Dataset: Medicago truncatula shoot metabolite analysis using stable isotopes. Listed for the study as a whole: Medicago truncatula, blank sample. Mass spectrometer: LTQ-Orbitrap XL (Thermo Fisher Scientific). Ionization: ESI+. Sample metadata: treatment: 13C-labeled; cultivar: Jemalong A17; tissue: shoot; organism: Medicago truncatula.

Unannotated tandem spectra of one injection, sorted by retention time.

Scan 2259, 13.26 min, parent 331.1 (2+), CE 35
- over 10%: 134.1; 135.1; 263.0; 263.9; 264.9; 298.4; 299.5; 312.3; 314.0; 321.0; 322.0; 322.9; 391.3; 392.3; 393.4; 394.3; 395.3; 525.3; 526.2; 527.2; 528.3; 529.3

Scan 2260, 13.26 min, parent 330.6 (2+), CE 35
- over 10%: 133.0; 134.1; 135.0; 263.6; 264.4; 289.5; 298.5; 312.4; 321.9; 391.2; 392.2; 393.2; 394.2; 395.3; 525.3; 526.3; 527.3; 528.2
- up to 10%: 255.4; 284.3; 313.2; 322.7

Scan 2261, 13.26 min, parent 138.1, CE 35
- over 10%: 91.0

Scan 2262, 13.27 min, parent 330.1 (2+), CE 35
- over 10%: 133.1; 134.1; 135.1; 263.1; 263.9; 289.0; 298.0; 298.7; 321.1; 321.9; 391.3; 392.3; 393.2; 394.3; 395.4; 435.4; 524.2; 525.2; 526.3; 527.3; 567.4; 568.4

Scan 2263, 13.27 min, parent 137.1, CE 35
- over 10%: 90.0; 91.0

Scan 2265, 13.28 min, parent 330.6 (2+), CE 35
- over 10%: 133.1; 134.1; 135.0; 255.4; 262.6; 263.8; 264.8; 298.4; 299.4; 313.0; 320.5; 321.6; 322.5; 391.3; 392.2; 393.3; 394.2; 395.2; 525.2; 526.3; 527.3; 528.3

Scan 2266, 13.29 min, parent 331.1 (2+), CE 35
- over 10%: 134.1; 135.1; 264.0; 264.7; 290.0; 299.0; 322.1; 322.9; 392.4; 393.2; 394.3; 395.2; 526.3; 527.3; 528.3
- up to 10%: 133.1; 246.4; 255.0; 312.9; 436.3; 568.3; 569.3

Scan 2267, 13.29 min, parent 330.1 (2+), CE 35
- over 10%: 133.2; 134.0; 135.0; 263.1; 263.8; 289.1; 298.0; 321.1; 321.9; 391.3; 392.3; 393.2; 394.2; 524.2; 525.2; 526.2; 527.2; 568.3
- up to 10%: 254.9; 298.8; 390.3; 435.3

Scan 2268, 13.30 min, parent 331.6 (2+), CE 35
- over 10%: 134.1; 135.1; 255.4; 264.5; 265.3; 299.4; 322.7; 323.4; 393.3; 394.2; 395.2; 527.3; 528.2; 529.2
- up to 10%: 246.7; 290.1; 313.3; 435.1; 436.2; 437.3; 569.3; 570.3

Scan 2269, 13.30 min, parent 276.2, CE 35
- over 10%: 140.1; 231.0; 258.4; 259.0
- up to 10%: 139.0; 141.1; 155.2; 156.1; 157.1; 223.1; 231.8; 233.1; 261.3; 276.3

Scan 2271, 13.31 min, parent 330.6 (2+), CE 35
- over 10%: 133.1; 134.1; 135.1; 262.9; 264.0; 264.8; 297.6; 298.5; 299.4; 320.9; 322.0; 323.0; 391.3; 392.3; 393.3; 394.2; 395.2; 525.3; 526.3; 527.3; 528.3
- up to 10%: 524.2

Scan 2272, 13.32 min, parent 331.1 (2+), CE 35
- over 10%: 134.1; 135.0; 264.0; 264.8; 298.9; 322.1; 322.8; 392.3; 393.3; 394.3; 395.3; 526.5; 527.3; 528.2
- up to 10%: 133.1; 255.3; 290.0; 313.5; 435.3; 436.3; 529.2; 569.3

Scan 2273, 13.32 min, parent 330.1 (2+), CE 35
- over 10%: 133.1; 134.1; 135.1; 263.0; 263.9; 264.8; 288.9; 297.6; 298.3; 312.3; 321.1; 321.9; 391.2; 392.3; 393.3; 394.2; 395.3; 524.4; 525.4; 526.3; 527.2; 567.4

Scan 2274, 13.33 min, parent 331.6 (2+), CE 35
- over 10%: 134.1; 135.0; 264.5; 265.2; 290.4; 299.3; 322.6; 323.2; 393.3; 394.3; 395.2; 527.3; 528.3; 529.3
- up to 10%: 246.4; 255.3; 285.3; 314.0; 392.6; 436.2; 569.4; 570.3

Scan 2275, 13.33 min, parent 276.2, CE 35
- over 10%: 231.4; 258.2; 259.0
- up to 10%: 139.1; 140.1; 155.1; 156.1; 157.1; 223.2; 230.5; 240.9; 261.3; 276.2

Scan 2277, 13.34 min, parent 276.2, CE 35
- over 10%: 257.5; 258.2; 259.0
- up to 10%: 156.2; 157.1; 222.0; 223.0

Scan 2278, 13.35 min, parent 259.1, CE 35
- over 10%: 168.0; 169.1; 212.3; 213.1; 218.2; 223.1; 241.0; 242.1; 250.1
- up to 10%: 146.1; 147.1; 167.1; 187.1; 197.2; 198.4; 205.1; 214.2; 217.2; 230.2; 231.1; 244.1; 245.2

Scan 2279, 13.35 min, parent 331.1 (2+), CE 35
- over 10%: 133.1; 134.1; 135.1; 264.0; 264.7; 298.9; 313.1; 321.8; 322.5; 392.2; 393.3; 394.2; 395.4; 526.3; 527.3; 528.3
- up to 10%: 246.3; 255.0; 289.7; 435.3; 568.3; 569.3

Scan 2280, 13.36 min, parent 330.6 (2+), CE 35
- over 10%: 133.1; 134.1; 135.1; 255.1; 263.5; 264.3; 289.5; 298.4; 312.3; 313.2; 321.8; 391.3; 392.3; 393.3; 394.2; 395.2; 525.4; 526.3; 527.3; 528.3
- up to 10%: 322.8; 434.1

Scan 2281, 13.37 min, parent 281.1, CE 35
- over 10%: 189.1; 191.2; 204.2; 209.1; 234.8; 236.1; 238.3; 245.1; 251.0; 252.1; 253.2; 258.0; 263.1; 264.1; 265.2; 266.3
- up to 10%: 219.3; 225.1; 231.4; 237.1; 239.2; 272.8

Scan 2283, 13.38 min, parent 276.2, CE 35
- over 10%: 257.4; 258.1; 259.0
- up to 10%: 140.2; 155.1; 156.1; 157.1; 222.0; 223.0

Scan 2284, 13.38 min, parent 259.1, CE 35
- over 10%: 146.0; 168.1; 169.1; 212.1; 213.2; 223.0; 241.1; 242.1; 250.3
- up to 10%: 129.1; 140.1; 147.0; 186.8; 214.2; 216.1; 217.2; 218.1; 224.2; 227.1; 231.1; 235.8; 244.2

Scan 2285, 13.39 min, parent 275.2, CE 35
- over 10%: 155.1; 156.1; 257.4; 258.0
- up to 10%: 154.1; 157.1; 196.3; 222.1; 229.3; 230.3; 256.6; 266.0

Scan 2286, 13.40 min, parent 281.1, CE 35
- over 10%: 161.0; 191.1; 204.1; 209.2; 224.2; 235.1; 236.2; 238.2; 239.3; 245.3; 252.2; 253.2; 262.7; 263.3; 264.2; 265.2; 266.2; 272.0
- up to 10%: 210.2; 223.2; 237.2; 250.3

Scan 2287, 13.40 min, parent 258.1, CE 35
- over 10%: 129.1; 168.0; 211.2; 212.1; 213.2; 216.3; 217.1; 222.0; 234.9; 240.1; 241.2; 248.9; 258.0
- up to 10%: 153.0; 167.1; 196.2; 214.2; 229.1; 230.2; 235.8; 243.3; 250.0

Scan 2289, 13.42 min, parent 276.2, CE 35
- over 10%: 156.1; 157.1; 257.9; 259.0
- up to 10%: 140.1; 141.1; 155.2; 158.2; 222.1; 223.1; 240.2; 241.1

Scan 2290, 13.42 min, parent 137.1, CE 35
- over 10%: 90.0; 91.1
- up to 10%: 120.0

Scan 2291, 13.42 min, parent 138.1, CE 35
- over 10%: 91.0
- up to 10%: 120.0

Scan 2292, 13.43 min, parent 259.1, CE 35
- over 10%: 129.1; 147.1; 154.1; 169.0; 196.1; 212.3; 213.1; 218.0; 223.1; 231.3; 235.9; 241.1; 242.2; 245.4; 250.0; 259.2
- up to 10%: 146.0; 168.4; 215.2; 217.1; 244.3; 250.8

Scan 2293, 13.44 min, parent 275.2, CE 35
- over 10%: 154.0; 155.1; 156.1; 157.2; 239.9; 243.2; 257.3; 258.1
- up to 10%: 139.2; 140.1; 197.0; 204.1; 222.0; 229.1; 231.0; 233.3; 246.4; 247.2; 260.4; 261.3; 266.4; 274.9

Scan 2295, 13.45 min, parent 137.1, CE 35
- over 10%: 89.0; 90.1; 91.1
- up to 10%: 119.0; 120.1

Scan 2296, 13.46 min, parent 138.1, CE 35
- over 10%: 91.0
- up to 10%: 120.0

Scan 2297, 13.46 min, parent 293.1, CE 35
- over 10%: 156.1; 157.1
- up to 10%: 275.2

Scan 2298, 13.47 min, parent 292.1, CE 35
- over 10%: 155.1; 156.1; 157.1
- up to 10%: 274.2; 275.1

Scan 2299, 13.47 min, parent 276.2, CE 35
- over 10%: 140.0; 141.0; 155.1; 156.0; 157.1; 231.2; 234.3; 240.8; 258.3; 259.1; 261.3; 276.3
- up to 10%: 139.0; 205.1; 216.1; 223.1; 230.1; 233.1; 247.2; 248.3; 260.3; 266.9

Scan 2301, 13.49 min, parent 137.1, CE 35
- over 10%: 89.0; 90.0; 91.0
- up to 10%: 81.1; 119.1; 119.9

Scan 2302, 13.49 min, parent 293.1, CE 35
- over 10%: 156.1; 157.1
- up to 10%: 275.1; 276.1

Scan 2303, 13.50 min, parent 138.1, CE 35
- over 10%: 91.0
- up to 10%: 120.1

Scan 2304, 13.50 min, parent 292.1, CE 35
- over 10%: 155.1; 156.1; 157.1
- up to 10%: 274.1; 275.1; 277.1; 283.1

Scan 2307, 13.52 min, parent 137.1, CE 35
- over 10%: 89.1; 90.0; 91.1
- up to 10%: 119.0; 120.1

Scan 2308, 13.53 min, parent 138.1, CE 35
- over 10%: 91.0
- up to 10%: 120.1

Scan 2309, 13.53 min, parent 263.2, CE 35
- over 10%: 77.1; 129.1; 130.0; 133.1; 151.0; 169.0; 203.2; 209.0; 217.1; 227.1; 235.2; 245.2; 246.2; 253.9
- up to 10%: 84.1; 89.0; 95.0; 178.2; 234.3; 244.5; 248.2; 249.2

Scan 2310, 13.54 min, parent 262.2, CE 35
- over 10%: 129.1; 130.1; 132.2; 141.1; 150.0; 151.1; 168.0; 169.1; 208.0; 221.0; 226.0; 244.0; 245.0; 247.2; 253.0; 262.2
- up to 10%: 77.1; 89.0; 177.1; 216.2; 239.0; 246.6

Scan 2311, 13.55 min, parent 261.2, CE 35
- over 10%: 129.1; 134.1; 149.0; 150.1; 151.1; 167.0; 168.0; 169.0; 201.1; 207.1; 215.2; 220.0; 225.0; 243.1; 244.2
- up to 10%: 86.0; 140.2; 148.1; 214.3; 216.1; 247.3; 252.0

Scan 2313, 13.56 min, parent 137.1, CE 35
- over 10%: 89.0; 90.0; 91.0
- up to 10%: 95.1; 119.0; 120.0; 125.5

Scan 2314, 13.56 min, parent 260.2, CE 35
- over 10%: 129.1; 130.1; 150.1; 151.1; 168.0; 169.0; 177.1; 208.0; 220.5; 226.0; 244.1; 245.1; 247.2; 252.9
- up to 10%: 84.1; 89.0; 132.1; 149.2; 164.2; 202.1; 218.3; 233.1

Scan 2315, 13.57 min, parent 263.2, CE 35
- over 10%: 129.1; 130.1; 133.1; 151.0; 169.0; 203.2; 209.1; 217.1; 227.0; 245.1; 246.2; 249.2
- up to 10%: 77.0; 84.0; 89.1; 94.9; 150.2; 222.1; 235.2; 248.2; 253.7; 254.5

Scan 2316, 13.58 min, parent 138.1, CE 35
- over 10%: 91.1
- up to 10%: 120.1

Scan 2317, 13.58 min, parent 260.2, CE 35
- over 10%: 129.1; 134.1; 147.9; 149.1; 150.1; 167.0; 168.0; 169.1; 201.2; 207.1; 214.2; 215.2; 219.9; 225.2; 243.1; 244.2; 251.9
- up to 10%: 86.0; 128.1; 240.0; 246.2; 247.2

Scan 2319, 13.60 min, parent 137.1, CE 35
- over 10%: 89.0; 90.0; 91.0
- up to 10%: 95.0; 116.3; 119.0; 120.0

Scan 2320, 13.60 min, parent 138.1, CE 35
- over 10%: 91.1
- up to 10%: 117.3; 120.0

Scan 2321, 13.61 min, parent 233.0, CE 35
- over 10%: 192.0; 209.9; 217.9
- up to 10%: 90.1; 153.2; 174.2; 177.1; 187.1; 189.1; 195.0; 215.2

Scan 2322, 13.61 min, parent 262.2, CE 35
- over 10%: 125.1; 129.1; 149.1; 150.1; 167.9; 169.1; 208.1; 215.1; 216.1; 218.2; 219.2; 220.1; 221.0; 226.0; 233.0; 234.2; 244.1; 245.1; 246.4; 247.3; 252.9; 262.3

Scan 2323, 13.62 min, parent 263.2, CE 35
- over 10%: 129.1; 151.1; 169.0; 216.2; 217.1; 221.4; 227.1; 234.9; 245.1; 246.2; 249.2; 253.9
- up to 10%: 130.1; 149.1; 150.1; 172.1; 178.2; 213.0; 218.1; 222.2; 236.2; 248.2

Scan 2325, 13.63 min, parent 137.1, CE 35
- over 10%: 89.0; 90.0; 91.1
- up to 10%: 81.1; 95.0; 119.1; 120.0

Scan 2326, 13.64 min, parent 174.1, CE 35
- over 10%: 131.1; 157.1
- up to 10%: 127.1; 132.1; 153.3; 156.1; 162.2

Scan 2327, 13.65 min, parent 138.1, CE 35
- over 10%: 91.1
- up to 10%: 120.0

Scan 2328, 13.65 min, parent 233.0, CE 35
- over 10%: 192.0; 209.9; 218.1
- up to 10%: 153.1; 174.2; 177.0; 187.1; 189.2; 194.9; 214.4; 215.3; 216.1

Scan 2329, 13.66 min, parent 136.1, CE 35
- over 10%: 89.1; 90.0
- up to 10%: 118.0; 119.0

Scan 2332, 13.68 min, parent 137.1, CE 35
- over 10%: 90.0
- up to 10%: 91.0; 120.0
